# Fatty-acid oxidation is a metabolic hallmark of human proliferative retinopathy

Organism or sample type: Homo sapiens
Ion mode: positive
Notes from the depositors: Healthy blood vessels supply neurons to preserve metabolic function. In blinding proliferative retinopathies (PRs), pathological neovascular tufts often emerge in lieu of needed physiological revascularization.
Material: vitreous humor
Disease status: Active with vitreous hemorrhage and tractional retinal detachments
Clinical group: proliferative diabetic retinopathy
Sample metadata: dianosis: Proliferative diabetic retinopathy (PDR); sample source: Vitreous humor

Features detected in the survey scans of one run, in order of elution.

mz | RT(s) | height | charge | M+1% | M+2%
176.116 | 556 | 1.8e6 | 1 | 5 | -
349.230 | 556 | 1.3e6 | 1 | 11 | -
217.154 | 556 | 1.2e6 | - | - | -
219.083 | 556 | 8.6e5 | 1 | 8 | -
259.071 | 556 | 4.0e5 | 1 | 5 | -
175.382 | 556 | 2.9e5 | - | - | -
387.177 | 556 | 2.8e5 | - | - | -
409.159 | 556 | 2.8e5 | - | - | -
157.108 | 556 | 2.7e5 | - | - | -
254.092 | 556 | 1.8e5 | - | - | -
415.176 | 556 | 1.3e5 | - | - | -
213.075 | 557 | 5.0e5 | - | - | -
70.065 | 557 | 2.3e5 | - | - | -
130.097 | 557 | 1.1e6 | 1 | 6 | -
141.000 | 557 | 8.1e5 | - | - | -
281.053 | 557 | 2.9e5 | - | - | -
127.098 | 557 | 1.2e5 | - | - | -
276.101 | 558 | 2.4e5 | 1 | 13 | -
175.113 | 558 | 1.9e5 | - | - | -
70.065 | 558 | 2.1e5 | - | - | -
175.126 | 558 | 1.8e5 | - | - | -
450.212 | 558 | 1.3e5 | - | - | -
133.097 | 559 | 1.4e6 | - | - | -
157.170 | 559 | 1.0e6 | 1 | 9 | -
175.116 | 559 | 3.5e5 | - | - | -
306.213 | 559 | 1.3e5 | - | - | -
190.138 | 560 | 1.6e5 | - | - | -
114.066 | 560 | 1.5e5 | - | - | -
144.085 | 560 | 1.4e5 | - | - | -
332.229 | 561 | 2.3e5 | 1 | 23 | -
168.016 | 561 | 1.4e5 | - | - | -
297.178 | 561 | 1.1e5 | - | - | -
166.084 | 561 | 1.2e6 | - | - | -
212.103 | 561 | 5.6e5 | - | - | -
217.050 | 561 | 2.4e5 | - | - | -
258.076 | 561 | 1.2e5 | - | - | -
239.031 | 562 | 2.9e5 | - | - | -
215.089 | 562 | 1.4e5 | - | - | -
303.134 | 562 | 1.2e5 | - | - | -
70.065 | 563 | 1.1e6 | - | - | -
287.196 | 563 | 7.1e5 | 1 | 15 | -
177.061 | 563 | 6.3e5 | - | - | -
134.100 | 563 | 3.0e5 | - | - | -
182.058 | 563 | 1.8e5 | - | - | -
307.019 | 563 | 1.3e5 | - | - | -
155.079 | 563 | 4.6e5 | - | - | -
220.934 | 563 | 1.2e5 | - | - | -
138.053 | 563 | 1.2e5 | - | - | -
148.042 | 564 | 1.2e5 | - | - | -
90.526 | 564 | 2.1e5 | - | - | -
130.086 | 565 | 1.8e6 | - | - | -
118.065 | 565 | 7.1e5 | - | - | -
141.114 | 565 | 1.6e5 | - | - | -
175.123 | 567 | 1.7e5 | - | - | -
110.071 | 567 | 1.7e6 | - | - | -
253.047 | 567 | 1.8e5 | - | - | -
353.147 | 568 | 2.6e5 | 1 | 19 | -
527.251 | 568 | 1.7e5 | - | - | -
207.050 | 568 | 1.7e5 | - | - | -
112.076 | 568 | 1.6e5 | - | - | -
359.164 | 568 | 3.6e5 | 1 | 14 | -
521.235 | 568 | 3.3e5 | 1 | 14 | -
226.086 | 568 | 2.2e5 | - | - | -
499.253 | 568 | 2.0e5 | - | - | -
347.137 | 568 | 1.3e5 | - | - | -
128.071 | 568 | 1.1e5 | - | - | -
158.117 | 569 | 1.8e6 | 1 | 8 | -
231.065 | 569 | 5.5e5 | - | - | -
331.165 | 569 | 4.9e5 | 1 | 16 | -
101.107 | 569 | 2.6e5 | - | - | -
477.271 | 569 | 2.5e5 | - | - | -
147.316 | 569 | 1.9e5 | - | - | -
131.083 | 569 | 1.8e5 | - | - | -
437.191 | 569 | 1.3e5 | - | - | -
689.322 | 569 | 1.2e5 | - | - | -
146.911 | 569 | 1.1e5 | - | - | -
189.134 | 569 | 1.2e6 | 1 | 8 | -
148.110 | 569 | 5.9e5 | 1 | 7 | -
102.091 | 569 | 1.6e5 | - | - | -
204.134 | 570 | 2.2e5 | - | - | -
132.077 | 570 | 1.5e5 | - | - | -
72.081 | 570 | 4.3e5 | - | - | -
215.139 | 571 | 3.6e5 | - | - | -
340.129 | 571 | 1.2e5 | - | - | -
83.060 | 571 | 5.6e5 | - | - | -
194.033 | 571 | 2.9e5 | - | - | -
157.074 | 571 | 2.6e5 | - | - | -
226.116 | 571 | 2.1e5 | - | - | -
130.089 | 571 | 1.9e5 | - | - | -
167.013 | 572 | 1.6e6 | - | - | -
157.080 | 572 | 1.4e6 | 1 | 3 | -
162.112 | 573 | 1.8e6 | - | - | -
200.040 | 573 | 6.2e5 | 1 | 8 | -
118.065 | 575 | 7.1e5 | - | - | -
114.091 | 575 | 7.5e5 | - | - | -
166.086 | 575 | 1.9e5 | - | - | -
171.149 | 576 | 1.8e6 | - | - | -
144.982 | 576 | 7.8e5 | - | - | -
217.107 | 576 | 7.3e5 | - | - | -
217.154 | 576 | 2.3e5 | 1 | 15 | -
